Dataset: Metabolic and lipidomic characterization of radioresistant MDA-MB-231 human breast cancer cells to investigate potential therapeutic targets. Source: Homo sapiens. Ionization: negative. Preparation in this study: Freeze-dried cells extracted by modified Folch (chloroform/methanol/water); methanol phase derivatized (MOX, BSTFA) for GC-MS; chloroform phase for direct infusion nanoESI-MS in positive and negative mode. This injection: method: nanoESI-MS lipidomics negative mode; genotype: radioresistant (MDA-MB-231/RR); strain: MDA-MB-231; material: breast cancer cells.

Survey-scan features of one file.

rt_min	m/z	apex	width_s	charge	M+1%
0.80	807.7	6.7e3	16	-	-
0.80	634.2	3.1e3	7	-	-
0.80	883.5	2.8e3	6	-	-
0.80	744.6	2.8e3	11	-	-
0.80	693.5	2.7e3	8	-	-
0.80	617.9	2.7e3	2	-	-
0.80	748.3	3.2e3	2	-	-
0.80	581.7	2.7e3	1	-	-
0.80	523.1	2.5e3	4	-	-
0.80	1055.7	2.4e3	2	-	-
0.80	750.5	3.8e3	6	1	48
0.80	588.6	3.2e3	4	-	-
0.80	1067.8	3.0e3	8	-	-
0.80	550.8	2.8e3	2	-	-
0.81	806.5	3.8e3	7	-	-
0.81	599.8	3.6e3	9	-	-
0.81	509.7	3.4e3	5	-	-
0.81	774.5	2.7e3	10	-	-
0.81	844.4	2.5e3	7	-	-
0.81	809.7	3.9e3	8	-	-
0.81	637.1	2.7e3	8	-	-
0.81	511.1	5.9e3	13	-	-
0.81	606.4	5.4e3	2	-	-
0.81	1066.1	3.4e3	6	-	-
0.81	835.1	2.4e3	3	-	-
0.81	616.0	6.3e3	14	-	-
0.81	578.3	4.8e3	1	-	-
0.81	809.5	3.6e3	2	-	-
0.81	820.4	2.6e3	4	-	-
0.81	576.7	2.5e3	2	-	-
0.81	766.7	2.5e3	1	-	-
0.81	805.1	2.4e3	4	-	-
0.81	818.4	5.7e3	5	-	-
0.81	719.5	4.1e3	2	-	-
0.82	789.2	5.9e3	15	-	-
0.82	784.0	4.4e3	6	-	-
0.82	605.9	3.4e3	7	-	-
0.82	1037.6	2.9e3	5	-	-
0.82	721.6	2.5e3	2	-	-
0.82	1066.8	3.5e3	7	-	-
